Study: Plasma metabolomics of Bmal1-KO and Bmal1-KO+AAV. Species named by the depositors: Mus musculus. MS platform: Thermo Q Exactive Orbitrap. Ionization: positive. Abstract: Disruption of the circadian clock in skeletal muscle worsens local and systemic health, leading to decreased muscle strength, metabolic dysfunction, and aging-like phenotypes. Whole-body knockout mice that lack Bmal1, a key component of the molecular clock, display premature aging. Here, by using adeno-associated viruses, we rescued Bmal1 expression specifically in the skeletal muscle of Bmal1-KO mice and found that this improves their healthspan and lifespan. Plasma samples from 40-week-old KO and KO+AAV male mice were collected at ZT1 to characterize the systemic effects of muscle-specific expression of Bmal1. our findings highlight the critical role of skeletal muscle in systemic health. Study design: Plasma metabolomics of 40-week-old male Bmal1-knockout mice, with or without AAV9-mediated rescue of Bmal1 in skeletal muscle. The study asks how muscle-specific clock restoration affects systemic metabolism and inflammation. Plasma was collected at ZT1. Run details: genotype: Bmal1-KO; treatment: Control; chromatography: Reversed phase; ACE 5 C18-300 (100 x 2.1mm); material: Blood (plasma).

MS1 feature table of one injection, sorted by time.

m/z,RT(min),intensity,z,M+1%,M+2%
159.028,5.77,1.3e5,-,-,-
186.980,5.79,1.4e5,-,-,-
144.065,5.85,3.0e5,1,8,-
148.018,5.85,2.1e5,-,-,-
204.086,5.86,2.6e5,-,-,-
182.985,5.87,9.5e5,-,-,-
184.060,5.87,4.2e5,1,9,-
130.008,5.91,4.1e5,-,-,-
122.019,5.91,1.5e5,-,-,-
185.116,5.92,1.5e5,2,15,-
248.148,5.95,5.1e5,1,11,-
101.060,5.96,8.2e5,1,6,-
199.107,5.99,1.1e5,-,-,-
224.127,6.01,3.5e5,1,14,-
190.107,6.02,1.9e5,-,-,-
102.092,6.07,1.5e5,-,-,-
174.123,6.10,9.5e5,1,7,-
326.086,6.11,1.9e5,-,-,-
100.076,6.13,1.7e5,-,-,-
131.974,6.15,1.2e5,-,-,-
120.024,6.15,5.7e5,-,-,-
248.148,6.18,8.2e5,1,11,-
278.124,6.18,2.6e5,1,13,-
300.106,6.18,1.4e5,1,12,-
89.108,6.19,1.4e5,-,-,-
223.105,6.19,6.6e5,1,10,-
153.040,6.19,1.6e5,-,-,-
246.180,6.20,2.3e5,1,13,-
330.059,6.22,3.4e5,1,11,-
201.566,6.22,1.1e5,2,38,-
178.053,6.23,1.0e6,1,6,5
200.035,6.23,2.4e5,1,8,-
172.096,6.24,1.3e5,-,-,-
241.154,6.24,5.8e5,1,14,-
157.083,6.24,1.9e5,-,-,-
115.039,6.26,2.0e5,-,-,-
199.987,6.26,1.9e5,-,-,-
110.020,6.30,3.5e5,-,-,-
146.117,6.30,1.1e5,-,-,-
158.003,6.31,6.5e5,-,-,-
70.013,6.31,3.8e5,-,-,-
102.013,6.31,1.5e5,-,-,-
102.034,6.31,6.3e5,-,-,-
94.045,6.31,4.0e5,-,-,-
81.521,6.31,3.6e5,-,-,-
79.054,6.31,3.2e5,-,-,-
83.536,6.31,2.6e5,-,-,-
111.039,6.31,2.1e5,-,-,-
91.028,6.32,1.9e5,-,-,-
161.598,6.32,1.6e5,-,-,-
183.080,6.32,1.2e5,-,-,-
257.146,6.32,3.5e5,-,-,-
74.024,6.32,1.8e5,-,-,-
105.033,6.32,1.3e5,-,-,-
156.966,6.33,1.7e5,-,-,-
121.078,6.33,6.2e5,-,-,-
155.080,6.33,5.6e5,-,-,-
125.097,6.33,4.7e5,-,-,-
159.065,6.33,1.7e5,-,-,-
79.054,6.33,5.3e5,-,-,-
584.169,6.33,2.8e5,1,33,-
331.164,6.33,2.8e5,-,-,-
137.069,6.33,2.5e5,-,-,-
81.521,6.33,2.2e5,-,-,-
173.102,6.33,1.8e5,-,-,-
204.042,6.34,1.0e6,-,-,-
194.088,6.34,9.7e5,-,-,-
70.013,6.34,4.6e5,-,-,-
148.076,6.34,4.2e5,-,-,-
162.998,6.34,2.2e5,-,-,-
211.053,6.34,2.0e5,-,-,-
77.039,6.34,1.1e6,-,-,-
91.054,6.34,1.0e6,1,8,-
109.074,6.34,3.9e5,-,-,-
118.065,6.34,3.9e5,-,-,-
397.109,6.34,2.5e5,-,-,-
127.104,6.34,1.8e5,-,-,-
108.053,6.34,1.6e5,-,-,-
174.110,6.35,2.4e5,-,-,-
74.024,6.35,2.1e5,-,-,-
79.018,6.35,9.0e5,-,-,-
174.148,6.35,3.8e5,-,-,-
119.073,6.35,2.0e5,-,-,-
250.038,6.35,2.3e5,-,-,-
105.070,6.35,1.3e5,-,-,-
190.085,6.36,2.1e5,-,-,-
238.106,6.36,1.6e5,-,-,-
154.967,6.36,1.4e5,-,-,-
159.065,6.36,1.3e5,-,-,-
293.073,6.36,4.4e5,-,-,-
70.013,6.36,3.8e5,-,-,-
271.091,6.36,2.4e5,-,-,-
111.039,6.36,1.2e5,-,-,-
98.014,6.37,2.6e5,-,-,-
130.086,6.37,1.9e5,-,-,-
99.014,6.37,1.4e5,-,-,-
125.986,6.37,8.9e5,-,-,-
226.023,6.37,7.4e5,-,-,-
72.081,6.37,3.5e5,-,-,-
184.985,6.37,3.1e5,-,-,-
102.092,6.37,2.8e5,-,-,-
126.022,6.37,1.7e5,-,-,-
216.069,6.37,1.5e5,-,-,-
186.980,6.37,1.4e5,-,-,-
239.161,6.37,1.3e5,-,-,-
309.047,6.37,1.7e5,-,-,-
156.966,6.38,1.4e5,-,-,-
102.013,6.38,1.2e5,-,-,-
325.088,6.38,5.1e5,1,16,-
113.964,6.39,6.9e5,-,-,-
171.112,6.39,1.9e5,-,-,-
341.062,6.39,1.9e5,1,15,-
130.966,6.40,7.5e5,-,-,-
141.054,6.40,4.0e5,1,8,-
188.091,6.40,1.2e5,-,-,-
108.081,6.41,5.9e5,1,8,-
125.023,6.42,7.6e5,1,7,-
169.097,6.42,3.0e5,-,-,-
143.034,6.42,1.7e5,-,-,-
96.922,6.42,1.4e5,-,-,-
342.117,6.42,1.2e5,1,22,-
328.138,6.43,1.0e6,1,17,3
310.127,6.43,1.6e5,1,20,-
87.044,6.44,3.5e5,-,-,-
212.091,6.44,2.8e5,1,11,-
83.038,6.47,1.3e5,-,-,-
168.100,6.47,1.4e5,-,-,-
128.107,6.48,9.0e5,1,8,-
146.117,6.48,4.0e5,1,7,-
178.089,6.49,2.3e5,-,-,-
222.079,6.49,1.7e5,-,-,-
113.035,6.49,1.4e5,-,-,-
161.091,6.51,1.9e5,-,-,-
83.536,6.51,1.7e5,-,-,-
122.547,6.55,1.6e5,-,-,-
202.143,6.56,6.4e5,1,11,-
136.076,6.56,2.1e5,1,10,-
82.538,6.57,1.1e6,-,-,-
192.065,6.57,7.9e5,1,12,-
271.089,6.58,2.3e5,1,11,-
123.080,6.59,4.2e5,-,-,-
231.133,6.59,2.6e5,1,12,-
160.096,6.59,5.0e5,1,5,-
100.076,6.59,2.5e5,-,-,-
148.018,6.59,1.5e5,-,-,-
182.078,6.59,1.1e5,-,-,-
140.107,6.62,6.6e5,1,9,-
307.064,6.62,2.3e5,1,12,-
115.039,6.62,1.9e5,-,-,-
133.049,6.62,1.5e5,-,-,-
88.024,6.63,5.7e5,-,-,-
238.633,6.63,1.5e5,2,22,-
194.117,6.63,8.2e5,-,-,-
158.081,6.64,2.7e5,1,8,-
325.088,6.65,1.4e5,1,12,-
144.102,6.66,1.7e5,-,-,-
166.122,6.67,1.3e5,-,-,-
185.116,6.68,1.4e5,-,-,-
303.070,6.68,1.4e5,1,14,-
122.547,6.68,1.1e5,-,-,-
199.107,6.70,4.3e5,1,9,-
182.052,6.70,1.1e5,2,19,-
117.055,6.70,6.2e5,1,7,-
243.096,6.70,3.9e5,1,12,-
99.044,6.70,3.2e5,-,-,-
150.049,6.70,1.4e5,2,14,-
81.034,6.70,1.3e5,-,-,-
170.544,6.70,3.4e5,2,15,-
284.146,6.70,3.2e5,1,13,-
159.054,6.70,1.9e5,-,-,-
162.555,6.70,1.1e5,-,-,-
202.107,6.71,1.3e5,-,-,-
145.086,6.72,1.2e5,-,-,-
302.170,6.72,1.4e5,1,16,-
240.120,6.73,2.8e5,1,12,-
257.146,6.73,1.7e5,-,-,-
221.091,6.74,2.5e5,1,12,-
224.110,6.74,2.4e5,1,14,-
291.097,6.74,1.3e5,-,-,-
219.098,6.75,1.2e5,-,-,-
137.046,6.76,2.4e5,-,-,-
437.175,6.76,1.6e5,1,22,-
320.096,6.77,3.7e5,1,12,-
298.114,6.77,3.5e5,1,15,-
336.069,6.77,1.9e5,1,11,-
166.072,6.77,1.4e5,-,-,-
168.065,6.77,1.2e5,-,-,-
250.093,6.78,9.4e5,1,10,-
170.063,6.79,2.6e5,-,-,-
192.045,6.79,1.4e5,-,-,-
171.112,6.80,2.1e5,-,-,-
144.102,6.81,3.1e5,1,8,-
305.085,6.81,2.1e5,1,14,-
367.149,6.81,1.4e5,1,18,-
152.056,6.81,1.3e5,-,-,-
321.059,6.81,1.2e5,-,-,-
283.103,6.81,1.1e5,-,-,-
151.061,6.81,2.1e5,-,-,-
146.117,6.82,6.7e5,1,7,-
227.102,6.82,3.3e5,1,12,-
